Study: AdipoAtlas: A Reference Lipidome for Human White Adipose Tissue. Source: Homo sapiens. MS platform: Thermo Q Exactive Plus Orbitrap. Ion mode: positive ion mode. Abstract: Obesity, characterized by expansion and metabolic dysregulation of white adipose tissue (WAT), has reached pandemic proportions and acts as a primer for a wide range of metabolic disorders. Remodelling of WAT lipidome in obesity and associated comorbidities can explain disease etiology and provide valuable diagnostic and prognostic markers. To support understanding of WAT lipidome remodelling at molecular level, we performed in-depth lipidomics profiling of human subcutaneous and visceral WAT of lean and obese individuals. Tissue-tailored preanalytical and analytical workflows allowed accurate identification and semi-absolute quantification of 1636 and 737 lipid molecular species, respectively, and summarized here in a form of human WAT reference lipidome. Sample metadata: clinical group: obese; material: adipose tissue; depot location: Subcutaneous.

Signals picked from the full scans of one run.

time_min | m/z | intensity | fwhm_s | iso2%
7.92 | 442.228 | 3.0e5 | 14 | -
7.92 | 1075.336 | 2.0e5 | 2 | -
7.92 | 764.052 | 2.0e5 | 7 | -
7.92 | 785.565 | 1.9e5 | 8 | -
7.93 | 741.531 | 1.6e6 | 12 | -
7.93 | 210.059 | 9.2e5 | 52 | -
7.93 | 400.764 | 8.7e5 | 9 | -
7.93 | 703.534 | 6.3e5 | 9 | -
7.93 | 704.546 | 6.2e5 | 6 | -
7.93 | 703.625 | 3.8e5 | 7 | -
7.93 | 729.556 | 2.8e5 | 5 | -
7.93 | 301.012 | 2.1e5 | 7 | -
7.93 | 574.377 | 2.1e5 | 15 | -
7.93 | 1076.840 | 2.0e5 | 6 | -
7.93 | 807.560 | 2.0e5 | 9 | -
7.94 | 164.128 | 1.3e6 | 11 | -
7.94 | 573.708 | 3.3e5 | 16 | -
7.94 | 362.268 | 2.6e5 | 6 | -
7.94 | 379.243 | 2.5e5 | 9 | -
7.94 | 454.389 | 2.1e5 | 6 | -
7.95 | 370.257 | 1.3e6 | 9 | -
7.95 | 383.789 | 8.5e5 | 10 | -
7.95 | 714.560 | 4.8e5 | 5 | -
7.95 | 184.071 | 3.7e5 | 11 | -
7.95 | 733.035 | 2.0e5 | 7 | -
7.95 | 819.516 | 1.9e5 | 8 | -
7.96 | 721.540 | 8.1e5 | 6 | -
7.96 | 732.037 | 5.0e5 | 5 | -
7.96 | 401.266 | 3.8e5 | 7 | -
7.96 | 401.762 | 2.7e5 | 8 | -
7.97 | 726.057 | 3.2e5 | 3 | -
7.97 | 763.550 | 2.0e5 | 8 | -
7.97 | 392.794 | 2.0e5 | 3 | -
7.98 | 391.778 | 2.4e6 | 8 | -
7.98 | 723.540 | 2.1e6 | 9 | -
7.98 | 722.548 | 1.9e6 | 6 | -
7.98 | 175.891 | 7.0e5 | 7 | -
7.98 | 1074.334 | 5.5e5 | 6 | -
7.98 | 739.514 | 3.4e5 | 9 | -
7.98 | 574.043 | 3.2e5 | 5 | -
7.98 | 176.142 | 3.1e5 | 7 | -
7.98 | 384.770 | 2.8e5 | 5 | -
7.98 | 724.054 | 2.7e5 | 6 | -
7.98 | 699.544 | 2.6e5 | 7 | -
7.98 | 280.264 | 2.6e5 | 5 | -
7.98 | 390.770 | 2.0e5 | 7 | -
7.98 | 714.053 | 2.0e5 | 6 | -
7.98 | 214.085 | 5.4e5 | 5 | -
7.98 | 370.759 | 5.3e5 | 9 | -
7.99 | 214.095 | 5.2e5 | 9 | -
7.99 | 214.085 | 4.2e5 | 7 | -
8.00 | 711.541 | 1.2e6 | 8 | 17
8.00 | 372.268 | 6.0e5 | 8 | -
8.00 | 364.257 | 5.6e5 | 5 | -
8.00 | 851.545 | 2.1e5 | 14 | -
8.01 | 200.997 | 2.3e6 | 6 | -
8.01 | 428.374 | 1.2e6 | 6 | -
8.01 | 687.544 | 7.7e5 | 6 | -
8.01 | 636.497 | 5.2e5 | 8 | -
8.01 | 715.540 | 3.8e5 | 5 | -
8.01 | 701.527 | 3.0e5 | 4 | -
8.01 | 185.077 | 2.2e5 | 4 | -
8.01 | 569.334 | 2.0e5 | 9 | -
8.03 | 721.586 | 3.9e5 | 7 | -
8.04 | 357.249 | 9.8e5 | 6 | -
8.04 | 708.532 | 4.7e5 | 5 | -
8.04 | 369.774 | 2.6e5 | 4 | -
8.05 | 158.973 | 7.9e5 | 7 | -
8.05 | 386.749 | 1.9e5 | 7 | -
8.06 | 673.528 | 2.3e6 | 6 | -
8.06 | 377.762 | 5.2e5 | 6 | -
8.06 | 713.500 | 5.1e5 | 6 | -
8.06 | 603.059 | 2.8e5 | 12 | -
8.06 | 773.512 | 2.0e5 | 6 | -
8.06 | 722.589 | 1.9e5 | 6 | -
8.08 | 214.084 | 5.5e5 | 8 | -
8.09 | 200.997 | 2.6e6 | 4 | -
8.09 | 661.528 | 9.0e5 | 6 | -
8.09 | 837.682 | 2.8e5 | 14 | -
8.10 | 508.377 | 2.4e6 | 6 | -
8.10 | 647.487 | 2.3e5 | 6 | -
8.10 | 530.359 | 2.1e5 | 5 | -
8.10 | 186.996 | 2.0e5 | 22 | -
8.10 | 414.358 | 2.6e5 | 5 | -
8.11 | 159.970 | 1.5e6 | 9 | -
8.12 | 158.154 | 7.5e5 | 23 | -
8.12 | 694.517 | 3.3e5 | 6 | -
8.13 | 343.234 | 1.7e6 | 6 | -
8.13 | 424.342 | 1.5e6 | 6 | -
8.13 | 719.570 | 8.5e5 | 6 | -
8.13 | 717.555 | 3.9e5 | 6 | -
8.13 | 372.733 | 3.8e5 | 5 | -
8.13 | 745.481 | 3.0e5 | 6 | -
8.13 | 585.861 | 2.1e5 | 8 | -
8.14 | 685.469 | 1.5e6 | 6 | 8
8.14 | 363.747 | 1.0e6 | 7 | -
8.14 | 222.005 | 5.4e5 | 104 | -
8.14 | 355.758 | 4.9e5 | 4 | -
8.14 | 666.486 | 4.8e5 | 4 | -
8.14 | 568.340 | 2.5e5 | 6 | -
